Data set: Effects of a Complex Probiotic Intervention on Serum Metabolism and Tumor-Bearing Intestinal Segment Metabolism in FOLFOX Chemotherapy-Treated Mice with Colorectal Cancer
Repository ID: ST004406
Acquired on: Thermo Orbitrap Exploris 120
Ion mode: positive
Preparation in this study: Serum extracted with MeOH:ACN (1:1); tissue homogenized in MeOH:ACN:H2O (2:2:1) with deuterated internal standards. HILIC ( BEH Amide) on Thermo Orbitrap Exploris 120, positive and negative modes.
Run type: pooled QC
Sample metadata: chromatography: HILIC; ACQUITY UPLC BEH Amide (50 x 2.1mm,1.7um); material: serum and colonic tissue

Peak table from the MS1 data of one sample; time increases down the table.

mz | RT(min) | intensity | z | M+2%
152.071 | 3.18 | 9.3e4 | - | -
203.150 | 3.18 | 9.2e4 | - | -
199.180 | 3.18 | 9.1e4 | - | -
85.029 | 3.18 | 8.5e4 | - | -
148.097 | 3.18 | 8.4e4 | - | -
125.071 | 3.18 | 8.3e4 | - | -
185.092 | 3.18 | 8.1e4 | - | -
139.061 | 3.18 | 8.0e4 | - | -
216.134 | 3.18 | 7.9e4 | - | -
308.197 | 3.18 | 7.7e4 | - | -
129.066 | 3.18 | 7.6e4 | - | -
388.254 | 3.18 | 7.4e4 | - | -
279.093 | 3.18 | 7.2e4 | - | -
136.062 | 3.18 | 6.9e4 | - | -
228.196 | 3.18 | 6.8e4 | - | -
188.081 | 3.18 | 6.7e4 | - | -
235.913 | 3.18 | 6.7e4 | - | -
304.061 | 3.18 | 6.7e4 | - | -
215.139 | 3.18 | 6.5e4 | - | -
290.269 | 3.18 | 6.2e4 | - | -
213.087 | 3.18 | 6.1e4 | - | -
144.113 | 3.18 | 6.0e4 | - | -
72.044 | 3.18 | 6.0e4 | - | -
158.154 | 3.18 | 6.0e4 | - | -
100.112 | 3.18 | 6.0e4 | - | -
113.107 | 3.18 | 5.8e4 | - | -
218.139 | 3.19 | 2.9e6 | - | -
256.081 | 3.19 | 1.1e6 | - | -
104.071 | 3.19 | 1.0e6 | 1 | -
85.132 | 3.19 | 5.5e5 | - | -
127.050 | 3.19 | 4.4e5 | - | -
124.039 | 3.19 | 3.5e5 | - | -
294.037 | 3.19 | 3.2e5 | - | -
157.097 | 3.19 | 1.6e5 | - | -
160.097 | 3.19 | 1.0e5 | - | -
242.114 | 3.19 | 8.5e4 | - | -
81.045 | 3.19 | 8.4e4 | - | -
200.176 | 3.19 | 7.9e4 | - | -
402.158 | 3.21 | 1.1e5 | - | -
214.144 | 3.21 | 7.8e4 | - | -
193.154 | 3.21 | 6.2e4 | - | -
190.107 | 3.22 | 1.1e6 | 1 | -
611.184 | 3.22 | 6.2e4 | - | -
169.170 | 3.22 | 5.9e4 | - | -
114.031 | 3.23 | 6.0e5 | - | -
152.142 | 3.23 | 4.8e5 | - | -
77.073 | 3.23 | 3.1e5 | - | -
158.188 | 3.23 | 3.0e5 | - | -
85.136 | 3.23 | 2.3e5 | - | -
179.024 | 3.23 | 1.3e5 | - | -
124.024 | 3.23 | 1.2e5 | - | -
205.086 | 3.23 | 1.0e5 | - | -
610.184 | 3.23 | 9.6e4 | - | -
614.484 | 3.23 | 8.4e4 | - | -
570.457 | 3.23 | 7.7e4 | 1 | -
526.431 | 3.23 | 7.3e4 | - | -
158.972 | 3.23 | 6.9e4 | - | -
338.342 | 3.23 | 6.7e4 | - | -
280.162 | 3.23 | 6.5e4 | - | -
540.447 | 3.23 | 6.2e4 | - | -
181.037 | 3.23 | 6.2e4 | - | -
584.473 | 3.23 | 5.8e4 | 1 | -
168.251 | 3.24 | 2.5e6 | - | -
161.198 | 3.24 | 2.9e5 | - | -
167.244 | 3.24 | 2.9e5 | - | -
83.120 | 3.24 | 2.8e5 | - | -
85.135 | 3.24 | 2.6e5 | - | -
123.088 | 3.24 | 1.9e5 | - | -
186.222 | 3.24 | 1.2e5 | - | -
85.126 | 3.24 | 7.9e4 | - | -
87.136 | 3.24 | 7.9e4 | - | -
344.228 | 3.24 | 7.7e4 | - | -
122.081 | 3.24 | 7.3e4 | - | -
432.280 | 3.24 | 6.5e4 | - | -
482.405 | 3.24 | 6.1e4 | - | -
166.086 | 3.26 | 8.9e5 | - | -
283.062 | 3.26 | 7.1e5 | - | -
196.097 | 3.26 | 3.8e5 | - | -
146.081 | 3.26 | 3.6e5 | - | -
191.081 | 3.26 | 1.4e5 | - | -
684.203 | 3.26 | 1.0e5 | 1 | -
102.055 | 3.26 | 9.3e4 | - | -
88.022 | 3.26 | 6.8e4 | - | -
118.069 | 3.26 | 6.3e4 | - | -
126.102 | 3.27 | 3.6e6 | - | -
144.927 | 3.27 | 7.7e5 | - | -
98.058 | 3.28 | 2.7e6 | - | -
820.920 | 3.29 | 3.5e6 | - | -
603.930 | 3.29 | 3.3e6 | - | -
902.922 | 3.29 | 2.9e6 | - | -
943.923 | 3.29 | 2.7e6 | - | -
779.918 | 3.29 | 2.6e6 | - | -
563.933 | 3.29 | 1.8e6 | - | -
787.956 | 3.29 | 1.0e6 | - | -
284.972 | 3.29 | 1.0e6 | - | -
448.978 | 3.29 | 7.7e5 | - | -
344.984 | 3.29 | 6.5e5 | - | -
1043.972 | 3.30 | 1.1e6 | - | -
582.995 | 3.30 | 1.1e6 | - | -
554.999 | 3.30 | 9.7e5 | - | -
418.988 | 3.30 | 7.6e5 | - | -
530.981 | 3.30 | 5.6e5 | - | -
1130.533 | 3.31 | 3.3e6 | - | -
1113.491 | 3.31 | 3.0e6 | 2 | -
1183.014 | 3.31 | 2.7e6 | - | -
1165.972 | 3.31 | 2.3e6 | - | -
1154.495 | 3.31 | 2.3e6 | - | -
1171.535 | 3.31 | 2.2e6 | 2 | -
1183.516 | 3.31 | 1.8e6 | - | -
254.983 | 3.31 | 1.2e6 | - | -
879.963 | 3.31 | 1.2e6 | - | -
584.982 | 3.31 | 1.2e6 | - | -
747.001 | 3.31 | 9.1e5 | - | -
625.984 | 3.31 | 8.3e5 | - | -
748.990 | 3.31 | 6.3e5 | - | -
111.892 | 3.32 | 2.4e6 | - | -
96.332 | 3.32 | 2.1e6 | - | -
72.222 | 3.32 | 2.0e6 | - | -
75.558 | 3.32 | 1.9e6 | - | -
84.669 | 3.32 | 1.6e6 | - | -
76.777 | 3.32 | 1.6e6 | - | -
81.333 | 3.32 | 1.6e6 | - | -
500.991 | 3.32 | 1.3e6 | - | -
85.889 | 3.32 | 1.2e6 | - | -
89.114 | 3.32 | 1.2e6 | - | -
93.781 | 3.32 | 1.2e6 | - | -
597.512 | 3.32 | 1.2e6 | - | -
707.988 | 3.32 | 1.2e6 | - | -
90.445 | 3.32 | 1.1e6 | - | -
80.002 | 3.32 | 1.1e6 | - | -
1159.670 | 3.32 | 1.1e6 | - | -
121.004 | 3.32 | 1.0e6 | - | -
95.000 | 3.32 | 9.7e5 | - | -
666.985 | 3.32 | 9.4e5 | - | -
1097.015 | 3.32 | 8.8e5 | - | -
1132.335 | 3.32 | 8.7e5 | - | -
102.892 | 3.32 | 8.5e5 | - | -
99.556 | 3.32 | 8.1e5 | - | -
228.022 | 3.32 | 7.6e5 | - | -
599.986 | 3.32 | 6.8e5 | - | -
543.982 | 3.32 | 6.4e5 | - | -
104.112 | 3.32 | 6.2e5 | - | -
76.833 | 3.32 | 5.9e5 | - | -
87.332 | 3.32 | 5.6e5 | - | -
114.555 | 3.32 | 4.9e5 | - | -
87.220 | 3.34 | 3.1e6 | - | -
516.986 | 3.34 | 2.9e6 | - | -
1072.491 | 3.34 | 2.8e6 | - | -
105.443 | 3.34 | 1.4e6 | - | -
664.998 | 3.34 | 1.0e6 | - | -
1032.490 | 3.34 | 1.0e6 | - | -
868.482 | 3.34 | 1.0e6 | - | -
789.991 | 3.34 | 8.2e5 | - | -
299.009 | 3.34 | 7.5e5 | - | -
91.776 | 3.34 | 7.3e5 | - | -
1167.659 | 3.34 | 7.3e5 | - | -
1078.001 | 3.34 | 6.2e5 | - | -
135.003 | 3.34 | 6.0e5 | - | -
72.277 | 3.34 | 6.0e5 | - | -
1125.473 | 3.35 | 2.0e6 | - | -
1084.471 | 3.35 | 1.9e6 | 2 | -
82.664 | 3.35 | 7.7e5 | - | -
301.141 | 3.35 | 6.3e5 | - | -
78.220 | 3.35 | 6.2e5 | - | -
146.019 | 3.35 | 5.7e5 | - | -
1083.969 | 3.36 | 3.6e6 | 1 | -
879.462 | 3.36 | 3.5e6 | - | -
950.963 | 3.36 | 3.4e6 | 1 | -
498.468 | 3.36 | 3.1e6 | 2 | -
742.967 | 3.36 | 2.9e6 | - | -
973.447 | 3.36 | 2.4e6 | 2 | -
891.443 | 3.36 | 2.3e6 | 2 | -
551.451 | 3.36 | 2.3e6 | - | -
824.970 | 3.36 | 1.4e6 | - | -
106.996 | 3.36 | 1.3e6 | - | -
1108.432 | 3.36 | 9.3e5 | - | -
89.883 | 3.36 | 8.3e5 | - | -
914.903 | 3.37 | 3.5e6 | - | -
786.953 | 3.37 | 3.4e6 | - | -
943.924 | 3.37 | 3.3e6 | - | -
468.946 | 3.37 | 3.2e6 | 2 | -
704.950 | 3.37 | 3.1e6 | 1 | -
144.985 | 3.37 | 3.0e6 | - | -
1078.909 | 3.37 | 2.8e6 | - | -
633.454 | 3.37 | 2.7e6 | 2 | -
984.925 | 3.37 | 2.7e6 | - | -
1025.926 | 3.37 | 2.7e6 | - | -
996.907 | 3.37 | 2.6e6 | - | -
592.452 | 3.37 | 2.6e6 | 2 | -
955.904 | 3.37 | 2.6e6 | 1 | -
873.901 | 3.37 | 2.4e6 | 1 | -
768.438 | 3.37 | 2.4e6 | - | -
809.440 | 3.37 | 2.2e6 | 2 | -
727.437 | 3.37 | 2.2e6 | 2 | -
1160.913 | 3.37 | 2.2e6 | - | -
686.436 | 3.37 | 2.2e6 | - | -
850.442 | 3.37 | 2.1e6 | - | -
510.449 | 3.37 | 2.0e6 | 2 | -
1107.930 | 3.37 | 2.0e6 | - | -
932.444 | 3.37 | 2.0e6 | 2 | -
1066.925 | 3.37 | 1.9e6 | - | -
821.420 | 3.37 | 1.8e6 | - | -
645.434 | 3.37 | 1.6e6 | - | -
604.432 | 3.37 | 1.5e6 | - | -
974.923 | 3.37 | 1.5e6 | - | -
780.419 | 3.37 | 1.4e6 | - | -
766.928 | 3.37 | 1.4e6 | - | -
944.426 | 3.37 | 1.4e6 | - | -
892.917 | 3.37 | 1.1e6 | - | -
71.660 | 3.37 | 1.0e6 | - | -
80.771 | 3.37 | 9.5e5 | - | -
518.965 | 3.37 | 7.2e5 | - | -
271.973 | 3.37 | 4.5e5 | - | -
492.907 | 3.38 | 3.5e6 | - | -
533.909 | 3.38 | 3.3e6 | - | -
574.910 | 3.38 | 3.2e6 | - | -
728.913 | 3.38 | 3.0e6 | 1 | -
791.898 | 3.38 | 3.0e6 | 1 | -
810.915 | 3.38 | 2.9e6 | - | -
709.895 | 3.38 | 2.8e6 | - | -
627.892 | 3.38 | 2.5e6 | - | -
646.911 | 3.38 | 2.4e6 | - | -
540.947 | 3.38 | 2.4e6 | 1 | -
684.925 | 3.38 | 2.4e6 | - | -
739.418 | 3.38 | 1.8e6 | - | -
885.882 | 3.38 | 1.7e6 | - | -
680.874 | 3.38 | 1.7e6 | - | -
856.861 | 3.38 | 1.6e6 | - | -
803.878 | 3.38 | 1.6e6 | - | -
698.416 | 3.38 | 1.5e6 | - | -
458.945 | 3.38 | 1.3e6 | - | -
815.859 | 3.38 | 1.3e6 | - | -
952.941 | 3.38 | 1.1e6 | - | -
376.942 | 3.38 | 1.1e6 | - | -
788.935 | 3.38 | 1.1e6 | - | -
563.431 | 3.38 | 1.1e6 | - | -
976.902 | 3.38 | 1.0e6 | - | -
481.428 | 3.38 | 9.5e5 | - | -
1020.868 | 3.38 | 9.2e5 | - | -
624.929 | 3.38 | 9.0e5 | - | -
894.901 | 3.38 | 8.9e5 | - | -
575.412 | 3.38 | 8.7e5 | - | -
751.398 | 3.38 | 8.4e5 | 2 | -
792.400 | 3.38 | 8.3e5 | - | -
522.429 | 3.38 | 8.1e5 | - | -
790.885 | 3.38 | 6.0e5 | - | -
916.881 | 3.38 | 5.9e5 | - | -
321.986 | 3.39 | 2.6e6 | - | -
462.031 | 3.39 | 2.3e6 | - | -
545.889 | 3.39 | 2.0e6 | - | -
774.858 | 3.39 | 1.9e6 | - | -
692.855 | 3.39 | 1.7e6 | - | -
598.872 | 3.39 | 1.7e6 | - | -
610.852 | 3.39 | 1.5e6 | - | -
104.997 | 3.39 | 1.5e6 | - | -
403.988 | 3.39 | 1.5e6 | - | -
721.876 | 3.39 | 1.5e6 | - | -
639.873 | 3.39 | 1.5e6 | - | -
216.022 | 3.39 | 1.4e6 | - | -
762.877 | 3.39 | 1.3e6 | - | -
557.870 | 3.39 | 1.2e6 | - | -
651.853 | 3.39 | 1.2e6 | - | -
733.855 | 3.39 | 1.2e6 | - | -
463.886 | 3.39 | 1.2e6 | - | -
730.893 | 3.39 | 1.1e6 | - | -
451.906 | 3.39 | 1.0e6 | - | -
564.909 | 3.39 | 1.0e6 | - | -
812.896 | 3.39 | 1.0e6 | - | -
663.834 | 3.39 | 9.9e5 | - | -
256.014 | 3.39 | 9.7e5 | - | -
569.850 | 3.39 | 7.7e5 | - | -
786.838 | 3.39 | 7.2e5 | - | -
446.011 | 3.40 | 1.8e6 | - | -
528.014 | 3.40 | 1.5e6 | - | -
361.978 | 3.40 | 1.1e6 | - | -
626.883 | 3.40 | 1.0e6 | - | -
648.891 | 3.40 | 9.9e5 | - | -
516.868 | 3.40 | 8.6e5 | - | -
752.876 | 3.40 | 7.5e5 | - | -
475.867 | 3.40 | 7.3e5 | - | -
279.975 | 3.40 | 7.0e5 | - | -
487.847 | 3.40 | 6.8e5 | - | -
670.873 | 3.40 | 6.7e5 | - | -
652.846 | 3.40 | 6.5e5 | - | -
345.947 | 3.40 | 5.8e5 | - | -
482.906 | 3.40 | 4.5e5 | - | -
623.822 | 3.40 | 4.4e5 | - | -
549.947 | 3.40 | 3.3e5 | - | -
754.853 | 3.40 | 3.0e5 | - | -
364.008 | 3.41 | 3.3e6 | - | -
216.033 | 3.41 | 2.1e6 | - | -
321.997 | 3.41 | 2.0e6 | - | -
387.969 | 3.41 | 1.7e6 | - | -
282.005 | 3.41 | 1.5e6 | - | -
210.956 | 3.41 | 1.4e6 | - | -
404.001 | 3.41 | 1.4e6 | - | -
298.036 | 3.41 | 1.3e6 | - | -
544.881 | 3.41 | 1.3e6 | - | -
551.975 | 3.41 | 1.2e6 | - | -
493.933 | 3.41 | 5.6e5 | - | -
588.871 | 3.41 | 5.6e5 | - | -
732.878 | 3.41 | 4.1e5 | - | -
466.841 | 3.41 | 4.0e5 | - | -
612.832 | 3.41 | 3.8e5 | - | -
546.884 | 3.41 | 2.9e5 | - | -
930.723 | 3.41 | 2.9e5 | - | -
90.055 | 3.42 | 2.4e6 | - | -
170.033 | 3.42 | 2.4e6 | - | -
528.849 | 3.42 | 1.5e6 | - | -
133.074 | 3.42 | 1.3e6 | - | -
400.903 | 3.42 | 9.9e5 | - | -
541.819 | 3.42 | 7.2e5 | - | -
954.686 | 3.42 | 5.8e5 | - | -
506.867 | 3.42 | 5.6e5 | - | -
605.792 | 3.42 | 4.4e5 | - | -
932.703 | 3.42 | 3.8e5 | - | -
908.742 | 3.42 | 3.8e5 | - | -
484.885 | 3.42 | 3.7e5 | - | -
583.810 | 3.42 | 3.5e5 | - | -
650.874 | 3.42 | 3.1e5 | - | -
464.881 | 3.42 | 3.0e5 | - | -
499.828 | 3.42 | 2.7e5 | - | -
667.792 | 3.42 | 2.5e5 | - | -
329.007 | 3.42 | 2.4e5 | - | -
561.828 | 3.42 | 2.0e5 | - | -
446.846 | 3.44 | 3.3e6 | 1 | -
462.877 | 3.44 | 1.7e6 | - | -
265.111 | 3.44 | 1.2e6 | - | -
318.900 | 3.44 | 9.0e5 | - | -
530.828 | 3.44 | 8.7e5 | - | -
568.842 | 3.44 | 6.5e5 | - | -
120.102 | 3.44 | 6.0e5 | - | -
804.758 | 3.44 | 5.0e5 | 1 | -
590.849 | 3.44 | 4.1e5 | - | -
718.797 | 3.44 | 3.9e5 | - | -
740.780 | 3.44 | 3.4e5 | - | -
780.801 | 3.44 | 3.3e5 | - | -
826.739 | 3.44 | 3.1e5 | - | -
707.811 | 3.44 | 2.7e5 | - | -
749.801 | 3.44 | 2.6e5 | - | -
910.722 | 3.44 | 2.5e5 | - | -
672.852 | 3.44 | 2.5e5 | - | -
950.740 | 3.44 | 2.5e5 | - | -
758.813 | 3.44 | 2.4e5 | - | -
650.841 | 3.44 | 2.4e5 | - | -
568.868 | 3.44 | 2.3e5 | - | -
886.764 | 3.44 | 2.0e5 | - | -
1034.722 | 3.44 | 1.8e5 | - | -
247.004 | 3.44 | 1.7e5 | - | -
645.810 | 3.44 | 1.6e5 | - | -
870.703 | 3.44 | 1.6e5 | - | -
751.775 | 3.44 | 1.6e5 | - | -
674.802 | 3.44 | 1.5e5 | - | -
253.924 | 3.44 | 1.5e5 | - | -
926.779 | 3.44 | 1.3e5 | - | -
970.748 | 3.44 | 1.2e5 | - | -
424.864 | 3.45 | 1.4e6 | - | -
486.839 | 3.45 | 1.4e6 | - | -
552.810 | 3.45 | 1.3e6 | - | -
176.128 | 3.45 | 1.1e6 | - | -
592.829 | 3.45 | 1.0e6 | 1 | -
570.846 | 3.45 | 9.8e5 | 1 | -
676.811 | 3.45 | 9.5e5 | 1 | -
508.847 | 3.45 | 9.1e5 | - | -
614.811 | 3.45 | 8.9e5 | - | -
402.882 | 3.45 | 8.0e5 | - | -
698.795 | 3.45 | 7.9e5 | 1 | -
163.109 | 3.45 | 7.6e5 | - | -
486.864 | 3.45 | 7.2e5 | - | -
782.775 | 3.45 | 7.0e5 | - | -
636.793 | 3.45 | 6.7e5 | 1 | -
634.814 | 3.45 | 6.3e5 | - | -
822.792 | 3.45 | 6.3e5 | - | -
738.811 | 3.45 | 5.8e5 | 1 | -
102.091 | 3.45 | 5.4e5 | - | -
720.775 | 3.45 | 5.3e5 | - | -
262.981 | 3.45 | 5.1e5 | - | -
658.775 | 3.45 | 5.0e5 | - | -
760.793 | 3.45 | 4.8e5 | - | -
125.021 | 3.45 | 4.2e5 | - | -
144.927 | 3.45 | 4.1e5 | - | -
104.989 | 3.45 | 4.0e5 | - | -
592.803 | 3.45 | 3.7e5 | - | -
844.775 | 3.45 | 3.6e5 | - | -
425.859 | 3.45 | 3.5e5 | - | -
802.780 | 3.45 | 3.5e5 | - | -
928.756 | 3.45 | 3.4e5 | - | -
696.815 | 3.45 | 2.9e5 | - | -
764.738 | 3.45 | 2.8e5 | - | -
833.784 | 3.45 | 2.8e5 | - | -
548.865 | 3.45 | 2.7e5 | - | -
875.775 | 3.45 | 2.5e5 | - | -
674.835 | 3.45 | 2.4e5 | - | -
252.928 | 3.45 | 2.3e5 | - | -
791.792 | 3.45 | 2.3e5 | - | -
917.766 | 3.45 | 2.2e5 | - | -
1096.723 | 3.45 | 2.2e5 | - | -
948.766 | 3.45 | 2.1e5 | - | -
959.758 | 3.45 | 2.1e5 | - | -
855.766 | 3.45 | 2.0e5 | - | -
